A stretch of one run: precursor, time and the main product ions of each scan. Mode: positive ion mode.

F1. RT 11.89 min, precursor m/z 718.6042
123.1251 (5)
137.1431 (8)
149.1436 (12)
221.0730 (6)
239.2559 (10)
265.2762 (7)
308.3195 (6)
351.3162 (6)
441.1636 (7)
575.5641 (43)
576.5546 (24)
577.5678 (100)
578.5729 (48)
579.5720 (22)

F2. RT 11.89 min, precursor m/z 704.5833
223.0824 (37)
225.0693 (25)
285.0362 (24)
297.1020 (14)
299.0905 (41)
300.0869 (20)
355.0995 (86)
356.1072 (30)
359.0632 (30)
373.1183 (15)
429.1288 (14)
563.5513 (100)
564.5587 (54)
565.5525 (16)

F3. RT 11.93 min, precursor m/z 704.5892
133.0950 (20)
167.0717 (13)
223.0830 (25)
225.0652 (15)
285.0363 (22)
299.0874 (16)
300.0867 (13)
313.2967 (13)
355.1006 (48)
356.1020 (18)
357.1059 (18)
359.0613 (45)
563.5502 (100)
564.5573 (42)

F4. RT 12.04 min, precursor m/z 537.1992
223.0811 (28)
225.0642 (30)
281.3130 (12)
282.3029 (100)
283.3096 (23)
285.0327 (16)
286.0382 (19)
299.0872 (23)
300.0870 (15)
303.0453 (16)
355.1056 (33)
356.0988 (17)
357.1012 (13)
403.1908 (12)

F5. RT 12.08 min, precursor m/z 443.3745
107.0968 (2)
135.1215 (2)
169.1094 (5)
170.0996 (2)
201.1004 (2)
213.1440 (2)
260.1143 (2)
269.1099 (2)
305.1367 (12)
306.1339 (4)
399.2877 (2)
441.3550 (4)
441.3852 (3)
443.3745 (100)

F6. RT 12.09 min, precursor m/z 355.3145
103.0854 (6)
121.0430 (8)
162.0896 (6)
167.0979 (6)
225.1304 (7)
259.1021 (6)
264.0688 (6)
276.1952 (8)
281.1200 (7)
281.1768 (7)
297.1408 (6)
321.3286 (8)
353.2475 (6)
355.3155 (100)

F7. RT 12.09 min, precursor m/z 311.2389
130.0760 (18)
131.0838 (6)
155.0701 (4)
156.0950 (4)
157.0901 (11)
164.1253 (3)
204.1217 (4)
209.1496 (4)
256.2823 (4)
266.1535 (4)
268.1697 (6)
279.1982 (4)
291.1857 (4)
311.2400 (100)

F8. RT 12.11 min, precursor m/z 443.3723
159.0189 (2)
169.1081 (7)
242.0990 (1)
250.0924 (1)
254.1037 (2)
259.1322 (3)
260.1179 (2)
289.1913 (1)
305.1388 (13)
335.2738 (1)
396.2918 (2)
441.1662 (1)
441.3508 (3)
443.3744 (100)

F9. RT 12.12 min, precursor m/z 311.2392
95.1017 (7)
111.0755 (7)
130.0795 (15)
130.0965 (9)
135.0586 (16)
157.0868 (15)
158.1020 (9)
159.0954 (7)
177.1017 (7)
193.1356 (8)
215.0953 (7)
268.3150 (10)
309.3566 (10)
311.2423 (100)

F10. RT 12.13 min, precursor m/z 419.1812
129.1167 (10)
130.0971 (18)
137.0348 (100)
138.0358 (10)
147.1253 (33)
173.0722 (7)
218.1039 (8)
220.1169 (30)
229.0458 (7)
283.1532 (50)
336.2539 (14)
381.3197 (52)
383.3273 (10)
417.3369 (10)

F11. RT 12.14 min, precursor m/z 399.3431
107.0947 (3)
113.1132 (2)
137.1459 (2)
195.0568 (2)
201.0730 (3)
210.1077 (2)
221.1184 (2)
291.1970 (6)
335.2255 (2)
336.2482 (2)
338.1613 (2)
352.4042 (3)
354.0498 (2)
399.3428 (100)

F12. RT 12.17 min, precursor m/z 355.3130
102.9760 (6)
109.1126 (7)
121.0309 (7)
122.1135 (6)
125.1016 (9)
138.1451 (6)
153.1304 (7)
167.1255 (7)
168.1155 (10)
195.1409 (6)
312.2142 (16)
316.0421 (8)
353.2919 (8)
355.3124 (100)

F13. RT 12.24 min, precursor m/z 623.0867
289.9709 (9)
331.9803 (17)
351.9933 (9)
394.0082 (18)
414.0126 (12)
416.0065 (12)
456.0276 (17)
458.0222 (5)
476.0353 (25)
478.0334 (33)
540.0543 (65)
541.0569 (9)
558.0651 (29)
623.0879 (100)

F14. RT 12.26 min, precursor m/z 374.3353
96.0921 (10)
112.0048 (6)
118.0820 (7)
140.0527 (7)
167.0434 (7)
170.0709 (8)
177.1297 (7)
197.1023 (6)
224.1167 (7)
257.2550 (8)
312.2049 (8)
325.1628 (7)
347.1934 (7)
374.3361 (100)

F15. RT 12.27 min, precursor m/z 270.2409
126.0988 (6)
133.0877 (5)
140.1148 (5)
159.0911 (5)
167.1298 (8)
168.1170 (29)
179.1348 (6)
194.1669 (5)
198.1475 (6)
207.1707 (28)
216.1264 (6)
224.1503 (9)
225.1781 (100)
226.1676 (16)

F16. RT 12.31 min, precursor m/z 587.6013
133.0981 (22)
177.1218 (6)
181.1138 (6)
191.0946 (5)
196.1018 (5)
395.2660 (6)
413.2854 (5)
428.3909 (5)
504.1733 (5)
533.3928 (5)
543.4455 (5)
558.0617 (6)
585.5974 (5)
587.6003 (100)

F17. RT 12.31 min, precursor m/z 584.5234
111.0951 (86)
133.0939 (99)
164.1639 (68)
195.1228 (100)
221.1799 (69)
280.2798 (72)
282.3025 (92)
282.3228 (83)
327.2292 (93)
371.2686 (96)
418.2797 (92)
499.4388 (68)
551.5561 (93)
582.4149 (69)

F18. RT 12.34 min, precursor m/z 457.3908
107.0959 (4)
109.1058 (4)
124.0921 (4)
163.1262 (4)
181.1047 (5)
209.2285 (4)
303.1297 (3)
321.1395 (5)
330.1272 (3)
335.0317 (3)
369.2677 (4)
394.1151 (3)
455.3685 (4)
457.3941 (100)

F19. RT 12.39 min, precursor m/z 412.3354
109.1099 (11)
141.1300 (10)
145.1102 (13)
154.0842 (10)
190.0352 (13)
233.2553 (11)
256.1522 (10)
273.1348 (13)
295.1744 (10)
302.1232 (15)
366.2479 (15)
376.3517 (100)
377.3627 (14)
410.4346 (11)

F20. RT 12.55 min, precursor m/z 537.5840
207.0721 (4)
281.3242 (17)
282.3030 (100)
283.0520 (5)
283.3076 (26)
284.0565 (5)
299.3298 (12)
310.3508 (4)
403.1825 (4)
411.2922 (3)
461.3016 (4)
492.2537 (4)
495.2764 (4)
520.1903 (4)

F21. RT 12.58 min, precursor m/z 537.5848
149.0275 (3)
165.1682 (3)
234.1483 (3)
254.2652 (5)
281.3184 (19)
282.3032 (100)
283.3075 (17)
285.0773 (3)
293.0811 (4)
299.3328 (17)
307.1422 (4)
347.2285 (3)
403.1913 (4)
537.5857 (6)

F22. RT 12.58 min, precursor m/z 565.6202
241.9492 (8)
281.3208 (22)
282.3022 (100)
283.3009 (11)
289.0378 (7)
299.2241 (7)
299.3335 (12)
301.3335 (9)
309.3554 (18)
310.3338 (62)
311.3372 (23)
327.3591 (16)
533.2025 (12)
565.6195 (14)

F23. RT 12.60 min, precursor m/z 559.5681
99.0920 (4)
123.0534 (6)
143.0831 (4)
164.1217 (3)
171.1179 (4)
173.1429 (4)
175.1207 (4)
195.0834 (3)
257.0918 (5)
284.1375 (3)
363.2448 (3)
465.2733 (3)
557.4901 (8)
559.5674 (100)

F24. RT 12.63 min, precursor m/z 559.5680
109.0712 (3)
129.0986 (3)
177.1309 (4)
188.1307 (3)
237.1266 (5)
275.0588 (4)
291.1086 (3)
297.1961 (3)
335.2389 (4)
348.1837 (3)
364.2502 (3)
382.2338 (3)
557.4310 (3)
559.5622 (100)

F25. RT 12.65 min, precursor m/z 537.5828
137.0405 (2)
162.1235 (3)
162.9139 (2)
281.3223 (15)
282.3044 (100)
283.0554 (3)
283.1536 (3)
283.3064 (23)
284.3051 (4)
299.3321 (30)
300.3431 (3)
403.1928 (4)
469.2712 (2)
537.5851 (3)

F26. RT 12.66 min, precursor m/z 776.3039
223.0826 (49)
225.0612 (18)
285.0333 (32)
299.0903 (59)
300.0901 (20)
303.0369 (12)
355.1004 (100)
356.1034 (22)
357.1028 (21)
359.0582 (69)
360.0559 (21)
371.1364 (29)
429.1263 (28)
430.1248 (14)

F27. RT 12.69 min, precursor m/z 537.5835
222.0879 (2)
237.1240 (2)
241.0719 (1)
253.1709 (2)
271.2986 (2)
281.3158 (10)
282.3044 (100)
283.3080 (12)
284.3079 (2)
299.3305 (10)
300.3355 (5)
362.1690 (2)
461.3322 (2)
535.3898 (2)

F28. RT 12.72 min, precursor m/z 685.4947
126.1113 (3)
137.1100 (3)
229.0662 (3)
355.1124 (3)
496.3074 (3)
497.3242 (6)
552.3737 (5)
553.3881 (3)
597.6588 (3)
608.4523 (4)
617.2523 (3)
665.5468 (3)
683.3026 (2)
685.4939 (100)

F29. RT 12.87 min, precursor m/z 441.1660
152.0884 (8)
159.0226 (10)
169.1135 (15)
170.1107 (17)
210.0883 (7)
239.1709 (8)
260.1125 (14)
279.1308 (7)
288.1159 (11)
305.1383 (100)
306.1346 (16)
341.2120 (7)
403.3070 (15)
441.1712 (17)

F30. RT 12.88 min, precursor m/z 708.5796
223.0842 (46)
287.0329 (41)
300.0912 (60)
301.0872 (89)
356.0980 (69)
357.0999 (100)
358.1093 (95)
359.0636 (38)
359.1039 (51)
361.0600 (41)
430.1315 (45)
431.1248 (38)
495.3068 (38)
551.3802 (43)

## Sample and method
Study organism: Colostethus panamansis
MS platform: maXis
Study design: Bacterial isolates cultured from the skin of Panamanian rocket frogs were extracted and profiled by LC-MS/MS to map metabolites onto a 3D frog model. Isolates come from dorsal and ventral body regions of four frogs. Controls include an R2A medium blank and pure compounds.
Extract: ethyl acetate
Setting: dorsal skin
Medium: R2A broth
Project: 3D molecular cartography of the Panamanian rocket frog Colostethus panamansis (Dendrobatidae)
